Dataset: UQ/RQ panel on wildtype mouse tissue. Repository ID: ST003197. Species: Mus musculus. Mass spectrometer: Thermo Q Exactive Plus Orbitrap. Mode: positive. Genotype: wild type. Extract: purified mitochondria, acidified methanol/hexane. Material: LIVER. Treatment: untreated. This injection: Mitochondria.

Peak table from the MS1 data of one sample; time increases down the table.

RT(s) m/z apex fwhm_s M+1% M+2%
655 832.429 2.3e4 7 - -
655 794.425 2.2e4 4 - -
655 774.434 2.8e4 3 - -
655 860.540 2.7e4 3 78 -
655 891.450 2.0e4 6 - -
655 856.431 2.7e4 9 - -
655 886.571 2.7e4 8 - -
655 852.553 1.5e4 3 - -
655 801.463 1.6e4 2 - -
655 817.447 1.6e4 3 - -
655 838.432 1.7e4 4 - -
655 801.477 1.7e4 7 - -
656 890.441 2.3e4 2 - -
656 817.560 1.5e4 1 - -
656 888.436 1.5e4 6 - -
656 858.413 3.5e4 12 - -
656 970.386 1.6e4 7 - -
656 915.458 3.4e4 7 - -
656 828.520 2.2e4 2 - -
656 832.242 2.1e4 12 - -
656 862.433 1.5e4 3 76 -
656 680.482 3.0e4 64 - -
656 968.382 1.5e4 5 - -
657 892.453 2.2e4 10 58 -
657 816.441 2.2e4 19 - -
657 809.580 2.0e4 17 - -
657 774.416 4.9e4 7 - -
657 846.461 4.3e4 10 - -
657 703.580 2.2e4 3 - -
657 775.437 1.6e4 9 59 -
657 865.447 2.2e4 1 - -
657 800.457 4.2e4 9 39 -
657 941.472 2.5e4 6 - -
657 868.464 2.0e4 26 - -
657 817.559 1.5e4 5 - -
657 890.434 2.0e4 3 - -
657 834.438 1.9e4 6 - -
658 825.459 5.3e4 11 - -
658 833.591 3.0e4 4 - -
658 835.420 1.8e4 2 - -
658 859.533 4.5e4 2 - -
658 649.523 3.0e4 1 - -
658 943.475 1.9e4 9 54 -
658 971.390 1.6e4 6 - -
658 849.469 2.1e4 15 - -
658 870.462 1.5e4 12 - -
658 917.463 2.7e4 9 - -
659 847.462 3.3e4 10 - -
659 861.549 1.9e4 1 - -
659 833.427 2.0e4 11 - -
659 865.436 1.9e4 4 - -
659 918.462 1.8e4 5 - -
659 916.454 3.0e4 11 - -
659 890.450 1.8e4 5 - -
659 803.482 1.6e4 4 - -
659 861.574 2.8e4 1 - -
659 891.446 2.7e4 4 - -
660 703.571 1.8e4 10 - -
660 809.424 1.7e4 7 - -
660 819.448 2.5e4 16 - -
660 784.576 1.9e4 1 - -
660 859.409 1.9e4 8 - -
660 844.456 1.8e4 6 - -
660 776.553 1.7e4 7 - -
660 833.589 2.7e4 3 - -
660 941.464 2.2e4 1 - -
660 852.573 1.8e4 1 - -
661 886.565 2.5e4 3 - -
661 942.469 2.0e4 9 - -
661 869.459 2.4e4 12 - -
661 882.513 1.5e4 2 - -
662 860.543 2.5e4 5 - -
662 858.433 2.0e4 2 - -
662 889.439 1.8e4 9 - -
662 905.590 1.6e4 9 - -
662 918.468 1.7e4 6 - -
663 786.605 2.9e4 13 43 -
663 784.596 2.7e4 2 - -
663 771.577 2.0e4 3 - -
663 832.260 2.3e4 3 - -
663 818.443 2.2e4 6 - -
663 891.451 1.7e4 5 - -
663 834.600 1.7e4 9 - -
663 909.529 1.6e4 1 - -
663 867.452 2.9e4 7 - -
663 886.569 2.3e4 5 - -
663 879.576 1.7e4 1 - -
664 828.538 2.2e4 1 - -
664 858.433 1.7e4 1 - -
664 856.436 1.7e4 1 - -
664 628.538 2.7e4 2 - -
664 784.575 2.6e4 1 - -
664 832.243 2.2e4 3 - -
664 817.573 1.6e4 3 - -
664 817.559 1.6e4 1 - -
665 797.587 3.2e4 35 - -
665 860.537 2.2e4 3 - -
665 882.513 1.6e4 2 - -
665 881.531 2.4e4 7 - -
665 883.545 2.2e4 3 - -
665 852.550 1.5e4 3 - -
665 828.551 2.5e4 5 - -
665 784.482 1.6e4 2 - -
665 766.770 1.7e4 2 - -
665 900.739 1.5e4 2 - -
666 797.574 2.9e4 1 - -
666 754.541 2.5e4 2 - -
666 835.537 1.7e4 2 - -
666 908.532 1.5e4 2 - -
666 874.499 1.5e4 2 - -
666 716.260 2.0e4 20 - -
666 809.579 1.5e4 1 - -
666 829.535 1.5e4 5 - -
666 883.537 2.4e4 1 - -
667 752.537 2.5e4 5 - -
667 849.477 1.7e4 9 - -
667 703.579 2.2e4 7 - -
667 841.453 1.5e4 16 - -
667 835.545 1.7e4 1 - -
668 804.471 4.6e4 7 - -
668 818.437 2.4e4 3 - -
668 801.477 2.2e4 14 - -
668 803.480 1.6e4 13 - -
668 840.440 2.9e4 2 - -
668 754.536 2.7e4 2 - -
668 882.510 1.9e4 4 - -
668 805.478 2.4e4 9 - -
668 883.540 2.1e4 3 - -
668 605.543 2.0e4 2 - -
668 766.769 1.8e4 1 - -
669 816.557 2.4e4 21 - -
669 837.556 1.9e4 1 - -
669 886.566 3.0e4 4 - -
669 814.533 1.9e4 9 - -
669 856.438 1.8e4 4 - -
670 852.555 1.5e4 2 - -
670 703.571 2.0e4 5 - -
670 835.534 1.8e4 7 - -
670 828.541 2.4e4 2 - -
670 881.529 2.4e4 3 - -
670 755.542 1.6e4 2 - -
670 809.579 1.6e4 4 - -
671 837.547 1.7e4 3 - -
671 886.553 2.8e4 2 - -
671 827.492 1.5e4 16 - -
671 766.769 1.8e4 9 - -
671 818.436 2.6e4 7 - -
671 816.444 2.6e4 9 - -
671 801.485 1.7e4 5 - -
672 832.259 2.2e4 11 - -
672 817.452 1.7e4 24 - -
672 851.493 2.2e4 15 - -
672 837.559 2.2e4 3 - -
672 879.578 2.1e4 8 - -
673 818.445 2.7e4 5 - -
673 881.518 2.2e4 2 - -
673 672.523 1.5e4 12 - -
673 816.421 3.0e4 4 - -
673 886.566 2.4e4 4 - -
673 856.439 2.5e4 2 - -
674 804.474 4.8e4 1 - -
674 833.598 3.7e4 16 - -
674 837.547 1.7e4 2 - -
675 864.442 2.3e4 1 - -
675 886.554 2.4e4 2 - -
675 805.487 1.9e4 1 - -
675 837.557 2.0e4 1 - -
675 905.589 1.9e4 8 - -
675 772.595 1.7e4 1 - -
676 816.423 2.7e4 2 - -
676 879.577 1.7e4 3 - -
676 838.430 1.6e4 8 48 -
676 805.476 1.9e4 1 - -
676 809.580 1.8e4 2 - -
676 835.530 1.8e4 3 - -
677 856.442 2.0e4 3 - -
678 818.434 2.0e4 1 - -
678 867.463 2.7e4 23 - -
678 703.578 2.1e4 9 - -
678 840.434 2.5e4 9 - -
678 805.496 1.7e4 2 - -
678 816.446 2.3e4 3 - -
679 785.568 1.7e4 2 - -
679 828.540 2.6e4 2 57 -
679 805.478 1.7e4 1 - -
679 882.509 2.1e4 8 - -
679 905.605 1.8e4 1 - -
679 907.517 2.0e4 2 - -
679 879.576 1.9e4 2 - -
679 716.260 1.6e4 1 - -
680 905.588 1.5e4 1 - -
680 856.415 2.4e4 1 - -
681 785.573 1.5e4 2 - -
681 814.547 2.0e4 2 - -
681 772.594 1.8e4 3 35 -
682 929.764 2.1e4 1 - -
682 856.440 2.5e4 8 - -
682 816.423 2.4e4 5 - -
682 905.597 2.1e4 4 - -
682 770.439 1.7e4 8 - -
